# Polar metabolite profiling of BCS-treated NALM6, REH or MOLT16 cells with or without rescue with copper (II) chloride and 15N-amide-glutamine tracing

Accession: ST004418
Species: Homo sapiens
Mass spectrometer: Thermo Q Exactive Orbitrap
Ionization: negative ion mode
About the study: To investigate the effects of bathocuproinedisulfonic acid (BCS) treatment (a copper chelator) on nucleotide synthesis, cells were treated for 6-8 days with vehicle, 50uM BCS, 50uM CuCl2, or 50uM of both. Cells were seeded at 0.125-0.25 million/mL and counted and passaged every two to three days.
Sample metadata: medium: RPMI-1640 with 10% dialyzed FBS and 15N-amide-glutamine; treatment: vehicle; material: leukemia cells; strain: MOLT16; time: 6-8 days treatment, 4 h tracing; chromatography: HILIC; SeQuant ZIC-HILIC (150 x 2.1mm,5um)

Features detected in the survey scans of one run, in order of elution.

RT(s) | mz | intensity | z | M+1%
630 | 394.987 | 1.5e5 | - | -
630 | 303.036 | 1.4e5 | - | -
632 | 437.019 | 1.6e6 | 1 | 15
632 | 459.001 | 4.1e5 | 1 | 16
632 | 574.091 | 3.0e5 | 1 | 19
632 | 452.994 | 1.7e5 | - | -
635 | 127.005 | 1.6e6 | - | -
635 | 257.982 | 9.7e5 | 1 | 12
635 | 382.064 | 8.8e5 | 1 | 25
635 | 381.049 | 6.4e5 | 1 | 7
635 | 364.992 | 6.3e5 | 1 | 17
635 | 338.074 | 6.1e5 | - | -
635 | 155.000 | 5.8e5 | - | -
635 | 363.069 | 5.8e5 | - | -
635 | 364.053 | 4.4e5 | - | -
635 | 601.072 | 4.3e5 | - | -
635 | 217.017 | 3.3e5 | - | -
635 | 189.022 | 2.8e5 | - | -
635 | 337.090 | 2.8e5 | - | -
635 | 140.037 | 2.7e5 | - | -
635 | 362.085 | 2.2e5 | - | -
635 | 135.058 | 2.0e5 | - | -
635 | 142.016 | 1.8e5 | - | -
635 | 151.053 | 1.8e5 | - | -
635 | 426.071 | 1.7e5 | - | -
635 | 319.079 | 1.7e5 | - | -
635 | 248.078 | 1.7e5 | - | -
635 | 123.011 | 1.6e5 | - | -
635 | 380.052 | 1.6e5 | - | -
635 | 139.025 | 1.4e5 | - | -
636 | 367.053 | 1.2e6 | - | -
636 | 385.064 | 7.5e5 | - | -
636 | 379.033 | 4.1e5 | 1 | 12
636 | 602.988 | 2.6e5 | 1 | 28
636 | 292.068 | 1.7e5 | - | -
636 | 381.080 | 1.6e5 | - | -
636 | 266.999 | 1.5e5 | - | -
636 | 128.037 | 2.3e6 | - | -
636 | 302.052 | 1.9e6 | 1 | 14
636 | 213.983 | 1.3e6 | - | -
636 | 294.084 | 1.3e6 | 1 | 15
636 | 366.068 | 1.1e6 | 1 | 17
636 | 109.042 | 1.1e6 | - | -
636 | 140.014 | 7.7e5 | - | -
636 | 227.962 | 6.4e5 | - | -
636 | 323.063 | 6.3e5 | - | -
636 | 183.972 | 6.1e5 | - | -
636 | 143.000 | 5.7e5 | - | -
636 | 255.234 | 5.5e5 | - | -
636 | 184.026 | 5.1e5 | - | -
636 | 119.000 | 4.3e5 | - | -
636 | 168.985 | 4.1e5 | - | -
636 | 453.994 | 4.1e5 | - | -
636 | 116.037 | 3.9e5 | - | -
636 | 146.047 | 3.8e5 | - | -
636 | 119.037 | 3.8e5 | - | -
636 | 154.982 | 3.7e5 | - | -
636 | 126.021 | 3.7e5 | - | -
636 | 305.052 | 3.5e5 | - | -
636 | 166.016 | 3.2e5 | - | -
636 | 172.027 | 2.8e5 | - | -
636 | 122.026 | 2.8e5 | - | -
636 | 335.074 | 2.8e5 | - | -
636 | 170.047 | 2.8e5 | - | -
636 | 310.989 | 2.7e5 | - | -
636 | 283.265 | 2.7e5 | - | -
636 | 351.094 | 2.7e5 | - | -
636 | 132.032 | 2.5e5 | - | -
636 | 409.099 | 2.4e5 | - | -
636 | 146.019 | 2.3e5 | - | -
636 | 426.939 | 2.2e5 | - | -
636 | 144.032 | 2.1e5 | - | -
636 | 232.047 | 2.0e5 | - | -
636 | 596.073 | 1.9e5 | 1 | 31
636 | 261.110 | 1.6e5 | - | -
636 | 124.042 | 1.6e5 | - | -
636 | 229.013 | 1.5e5 | - | -
636 | 259.023 | 1.4e5 | - | -
636 | 362.994 | 1.4e5 | - | -
636 | 181.027 | 1.4e5 | - | -
638 | 101.025 | 2.2e6 | - | -
638 | 85.030 | 1.5e6 | - | -
638 | 83.014 | 1.1e6 | - | -
639 | 201.005 | 1.3e6 | - | -
639 | 152.982 | 3.5e5 | - | -
639 | 217.036 | 3.5e5 | - | -
639 | 333.060 | 2.0e5 | - | -
639 | 166.056 | 1.8e5 | - | -
641 | 190.073 | 2.3e5 | - | -
644 | 109.042 | 1.5e6 | - | -
644 | 113.037 | 6.7e5 | - | -
644 | 99.020 | 6.6e5 | - | -
644 | 96.009 | 6.3e5 | - | -
644 | 111.022 | 6.2e5 | - | -
644 | 110.026 | 6.0e5 | - | -
644 | 107.026 | 5.4e5 | - | -
644 | 125.037 | 5.4e5 | - | -
644 | 174.018 | 4.7e5 | - | -
644 | 114.021 | 4.3e5 | - | -
644 | 153.032 | 2.6e5 | - | -
644 | 139.053 | 2.0e5 | - | -
644 | 193.009 | 1.9e5 | - | -
645 | 86.025 | 7.4e5 | - | -
645 | 129.032 | 4.1e5 | - | -
645 | 88.004 | 4.0e5 | - | -
645 | 229.977 | 3.2e5 | - | -
645 | 82.030 | 3.2e5 | - | -
645 | 385.027 | 2.5e5 | - | -
645 | 387.043 | 2.5e5 | - | -
647 | 88.988 | 2.1e6 | - | -
647 | 115.005 | 2.0e6 | - | -
647 | 76.970 | 7.5e5 | - | -
647 | 106.997 | 7.4e5 | - | -
647 | 103.004 | 7.0e5 | - | -
647 | 369.032 | 5.5e5 | 1 | 15
647 | 95.980 | 5.5e5 | - | -
647 | 116.985 | 4.4e5 | - | -
647 | 96.978 | 3.9e5 | - | -
647 | 84.009 | 3.6e5 | - | -
647 | 131.000 | 3.5e5 | - | -
647 | 119.000 | 3.0e5 | - | -
647 | 102.020 | 2.6e5 | - | -
647 | 205.000 | 2.5e5 | - | -
647 | 355.016 | 2.3e5 | - | -
647 | 81.046 | 2.0e5 | - | -
647 | 130.016 | 1.7e5 | - | -
647 | 100.986 | 1.4e5 | - | -
648 | 426.955 | 1.6e6 | - | -
648 | 319.012 | 7.9e5 | - | -
648 | 161.047 | 6.8e5 | - | -
648 | 445.054 | 4.9e5 | - | -
648 | 333.028 | 4.6e5 | - | -
648 | 408.047 | 3.8e5 | - | -
648 | 360.027 | 3.7e5 | - | -
648 | 318.016 | 2.4e5 | - | -
648 | 407.009 | 2.4e5 | - | -
648 | 365.054 | 2.3e5 | - | -
648 | 375.039 | 2.2e5 | - | -
648 | 337.042 | 2.0e5 | - | -
648 | 365.018 | 1.7e5 | - | -
648 | 391.015 | 1.5e5 | - | -
649 | 361.023 | 1.1e6 | - | -
649 | 376.021 | 8.1e5 | - | -
649 | 394.032 | 7.7e5 | - | -
649 | 362.006 | 7.6e5 | - | -
649 | 453.090 | 2.7e5 | 1 | 19
651 | 273.074 | 2.0e6 | 1 | 13
651 | 345.058 | 1.7e6 | - | -
651 | 243.063 | 9.2e5 | - | -
651 | 359.007 | 3.3e5 | 1 | 15
651 | 236.042 | 2.7e5 | - | -
651 | 350.074 | 2.3e5 | - | -
651 | 242.055 | 2.2e5 | - | -
651 | 356.063 | 2.0e5 | - | -
651 | 351.021 | 1.9e5 | - | -
651 | 367.041 | 1.7e5 | - | -
651 | 280.978 | 1.7e5 | - | -
651 | 318.047 | 1.6e5 | - | -
651 | 335.977 | 1.6e5 | - | -
653 | 138.021 | 1.9e6 | - | -
653 | 192.053 | 1.0e6 | - | -
653 | 198.987 | 3.3e5 | - | -
653 | 143.109 | 2.6e5 | - | -
653 | 213.053 | 2.5e5 | - | -
653 | 141.021 | 2.1e5 | - | -
653 | 384.051 | 1.8e5 | 1 | 27
653 | 178.009 | 1.7e5 | - | -
653 | 283.058 | 1.6e5 | - | -
653 | 406.045 | 1.5e5 | - | -
654 | 465.089 | 7.9e5 | 1 | 20
654 | 182.011 | 2.3e6 | 1 | 9
654 | 266.089 | 4.6e5 | 1 | 12
654 | 206.032 | 2.5e5 | - | -
654 | 91.022 | 2.5e5 | - | -
654 | 346.062 | 2.2e5 | - | -
654 | 219.176 | 1.9e5 | - | -
654 | 379.966 | 1.8e5 | - | -
654 | 113.026 | 1.8e5 | - | -
654 | 322.078 | 1.7e5 | - | -
654 | 199.992 | 1.5e5 | - | -
655 | 257.042 | 2.2e5 | - | -
656 | 365.037 | 1.9e6 | 1 | 12
656 | 302.052 | 1.8e6 | - | -
656 | 391.034 | 1.5e6 | - | -
656 | 578.961 | 1.4e6 | 1 | 27
656 | 170.995 | 1.3e6 | - | -
656 | 406.032 | 1.2e6 | - | -
656 | 349.023 | 1.2e6 | 1 | 11
656 | 88.988 | 1.1e6 | - | -
656 | 424.042 | 9.1e5 | - | -
656 | 321.047 | 8.7e5 | 1 | 14
656 | 389.018 | 7.9e5 | 1 | 19
656 | 338.074 | 6.2e5 | 1 | 15
656 | 155.002 | 5.8e5 | - | -
656 | 381.982 | 4.2e5 | - | -
656 | 390.037 | 4.0e5 | - | -
656 | 118.016 | 3.8e5 | - | -
656 | 348.027 | 3.6e5 | - | -
656 | 277.057 | 3.6e5 | - | -
656 | 422.040 | 3.6e5 | - | -
656 | 217.036 | 3.4e5 | - | -
656 | 229.977 | 3.3e5 | - | -
656 | 112.014 | 3.2e5 | - | -
656 | 119.037 | 3.0e5 | - | -
656 | 218.032 | 3.0e5 | - | -
656 | 321.028 | 3.0e5 | - | -
656 | 458.904 | 2.9e5 | - | -
656 | 185.988 | 2.6e5 | - | -
656 | 381.032 | 2.5e5 | - | -
656 | 237.026 | 2.3e5 | - | -
656 | 198.005 | 2.1e5 | - | -
656 | 98.967 | 1.8e5 | - | -
656 | 452.051 | 1.6e5 | - | -
656 | 460.902 | 1.6e5 | - | -
656 | 277.038 | 1.6e5 | - | -
656 | 306.084 | 1.6e5 | - | -
656 | 249.043 | 1.5e5 | - | -
657 | 289.034 | 2.0e5 | - | -
657 | 421.025 | 1.6e5 | - | -
657 | 435.079 | 3.2e5 | - | -
657 | 149.011 | 2.5e5 | - | -
658 | 394.987 | 1.4e5 | - | -
659 | 201.053 | 2.3e5 | - | -
659 | 146.011 | 2.3e5 | - | -
659 | 73.030 | 2.1e5 | - | -
659 | 78.958 | 2.0e5 | - | -
659 | 424.055 | 1.6e5 | - | -
660 | 366.087 | 2.8e5 | - | -
660 | 361.042 | 1.5e5 | - | -
660 | 164.058 | 1.3e6 | - | -
660 | 273.026 | 2.5e5 | - | -
660 | 596.074 | 1.4e5 | - | -
661 | 366.971 | 2.0e5 | - | -
661 | 365.084 | 2.1e6 | - | -
661 | 117.021 | 1.4e6 | - | -
661 | 161.011 | 5.4e5 | - | -
661 | 135.022 | 3.5e5 | - | -
661 | 452.994 | 3.5e5 | 1 | 24
661 | 573.107 | 2.6e5 | - | -
661 | 178.993 | 2.3e5 | - | -
661 | 440.999 | 2.0e5 | - | -
661 | 93.035 | 1.6e5 | - | -
663 | 275.014 | 2.1e5 | - | -
663 | 396.961 | 2.2e6 | - | -
663 | 379.033 | 2.1e6 | - | -
663 | 391.033 | 2.0e6 | - | -
663 | 135.026 | 1.7e6 | - | -
663 | 134.991 | 1.2e6 | - | -
663 | 99.009 | 1.2e6 | - | -
663 | 257.982 | 1.1e6 | 1 | 13
663 | 157.013 | 9.0e5 | - | -
663 | 381.048 | 7.0e5 | - | -
663 | 135.024 | 5.6e5 | - | -
663 | 364.992 | 4.7e5 | - | -
663 | 208.047 | 4.4e5 | - | -
663 | 378.037 | 4.2e5 | - | -
663 | 390.037 | 4.2e5 | - | -
663 | 396.971 | 4.2e5 | - | -
663 | 363.039 | 4.1e5 | - | -
663 | 207.024 | 4.0e5 | - | -
663 | 190.037 | 4.0e5 | - | -
663 | 122.993 | 3.7e5 | - | -
663 | 424.056 | 3.3e5 | - | -
663 | 207.094 | 3.1e5 | - | -
663 | 426.938 | 3.1e5 | - | -
663 | 422.800 | 2.9e5 | - | -
663 | 409.044 | 2.7e5 | - | -
663 | 944.002 | 2.7e5 | - | -
663 | 308.982 | 2.5e5 | - | -
663 | 121.042 | 2.5e5 | - | -
663 | 428.016 | 2.3e5 | - | -
663 | 394.993 | 2.2e5 | - | -
663 | 168.014 | 2.1e5 | - | -
663 | 138.987 | 2.1e5 | - | -
663 | 161.028 | 2.1e5 | - | -
663 | 362.994 | 2.0e5 | - | -
663 | 261.062 | 1.8e5 | - | -
663 | 233.012 | 1.7e5 | - | -
664 | 582.077 | 2.3e5 | - | -
664 | 602.988 | 2.1e5 | - | -
664 | 421.999 | 1.9e5 | - | -
664 | 135.073 | 1.7e6 | - | -
664 | 392.904 | 9.7e5 | 1 | 14
664 | 534.971 | 8.5e5 | 1 | 22
664 | 332.063 | 6.7e5 | - | -
664 | 457.997 | 6.2e5 | - | -
664 | 438.983 | 5.9e5 | 1 | 18
664 | 207.025 | 5.4e5 | - | -
664 | 135.040 | 5.1e5 | - | -
664 | 423.252 | 4.2e5 | - | -
664 | 422.985 | 3.4e5 | - | -
664 | 567.052 | 2.9e5 | - | -
664 | 574.091 | 2.7e5 | - | -
664 | 278.057 | 2.7e5 | - | -
664 | 185.113 | 2.3e5 | - | -
664 | 289.116 | 2.1e5 | - | -
664 | 158.926 | 1.9e5 | - | -
664 | 101.005 | 1.9e5 | - | -
664 | 86.001 | 1.6e5 | - | -
664 | 563.936 | 1.5e5 | - | -
664 | 531.950 | 1.4e5 | - | -
666 | 380.037 | 2.0e5 | - | -
666 | 648.009 | 1.5e5 | - | -
666 | 96.970 | 1.4e6 | - | -
666 | 72.993 | 1.3e6 | - | -
666 | 78.959 | 1.2e6 | - | -
666 | 83.025 | 1.1e6 | - | -
666 | 134.049 | 1.1e6 | - | -
666 | 103.004 | 9.1e5 | - | -
666 | 367.487 | 8.0e5 | 2 | 33
666 | 282.021 | 5.7e5 | 2 | 23
666 | 346.057 | 4.0e5 | - | -
666 | 516.975 | 3.8e5 | 2 | 45
666 | 111.022 | 3.7e5 | - | -
666 | 228.985 | 3.0e5 | - | -
666 | 156.014 | 2.7e5 | - | -
666 | 201.983 | 2.6e5 | - | -
666 | 281.464 | 2.2e5 | - | -
666 | 261.073 | 1.8e5 | - | -
666 | 497.139 | 1.6e5 | - | -
667 | 264.474 | 1.2e6 | - | -
667 | 260.860 | 1.7e5 | - | -
667 | 587.980 | 1.6e5 | - | -
667 | 89.025 | 1.5e6 | - | -
667 | 307.048 | 1.2e6 | - | -
667 | 422.994 | 1.0e6 | - | -
667 | 545.970 | 4.2e5 | 1 | 31
667 | 571.092 | 3.1e5 | - | -
667 | 417.042 | 2.2e5 | - | -
667 | 549.941 | 1.8e5 | - | -
667 | 81.779 | 1.5e5 | - | -
667 | 199.171 | 1.5e5 | - | -
667 | 115.042 | 1.4e5 | - | -
667 | 331.495 | 1.4e5 | - | -
668 | 647.006 | 4.2e5 | - | -
669 | 279.053 | 1.0e6 | 1 | 14
669 | 152.990 | 9.5e5 | - | -
669 | 200.999 | 4.7e5 | - | -
669 | 89.007 | 3.9e5 | - | -
669 | 121.031 | 3.9e5 | - | -
669 | 105.759 | 3.0e5 | - | -
669 | 198.006 | 1.9e5 | - | -
669 | 232.028 | 1.4e5 | - | -
670 | 351.038 | 1.7e6 | - | -
670 | 350.043 | 4.2e5 | - | -
670 | 422.796 | 3.2e5 | - | -
670 | 306.052 | 3.2e5 | - | -
670 | 134.990 | 1.2e6 | - | -
670 | 135.043 | 2.8e5 | - | -
670 | 423.260 | 2.7e5 | - | -
670 | 260.993 | 2.5e5 | - | -
670 | 507.996 | 2.2e5 | - | -
670 | 319.044 | 2.0e5 | - | -
670 | 307.068 | 1.9e5 | - | -
670 | 214.018 | 1.7e5 | - | -
670 | 365.073 | 1.6e5 | - | -
671 | 266.052 | 2.2e5 | - | -
673 | 155.002 | 6.6e5 | - | -
674 | 380.065 | 2.7e5 | - | -
675 | 117.021 | 1.2e6 | - | -
675 | 303.036 | 4.3e5 | 1 | 7
675 | 352.041 | 2.4e5 | - | -
675 | 233.156 | 2.0e5 | - | -
675 | 234.063 | 1.6e5 | - | -
675 | 244.971 | 1.5e5 | - | -
676 | 309.047 | 2.0e5 | - | -
676 | 291.084 | 6.1e5 | - | -
678 | 423.254 | 2.5e5 | - | -
678 | 368.009 | 2.3e5 | - | -
678 | 178.994 | 1.7e5 | - | -
678 | 135.047 | 1.5e5 | - | -
678 | 200.987 | 1.4e5 | - | -
679 | 335.074 | 7.0e5 | 1 | 25
679 | 128.001 | 2.2e6 | - | -
679 | 89.025 | 1.3e6 | - | -
679 | 135.027 | 9.7e5 | - | -
679 | 99.009 | 8.3e5 | - | -
679 | 363.038 | 4.9e5 | 1 | 16
679 | 164.030 | 3.6e5 | - | -
679 | 362.085 | 3.3e5 | 1 | 27
679 | 207.007 | 1.9e5 | - | -
679 | 190.037 | 1.8e5 | - | -
679 | 197.997 | 1.5e5 | - | -
681 | 459.002 | 5.2e5 | - | -
681 | 397.964 | 3.7e5 | 1 | 15
681 | 213.079 | 1.7e5 | - | -
681 | 333.058 | 1.6e5 | - | -
681 | 417.060 | 1.5e5 | - | -
682 | 276.988 | 2.4e5 | - | -
683 | 228.997 | 1.2e6 | - | -
683 | 310.989 | 3.9e5 | - | -
683 | 357.971 | 3.1e5 | - | -
683 | 317.016 | 3.0e5 | 1 | 20
683 | 667.025 | 2.5e5 | - | -
683 | 245.042 | 1.9e5 | - | -
683 | 339.058 | 1.7e5 | - | -
683 | 213.021 | 1.7e5 | - | -
683 | 478.085 | 1.6e5 | - | -
685 | 261.949 | 1.4e6 | - | -
685 | 201.053 | 1.2e6 | - | -
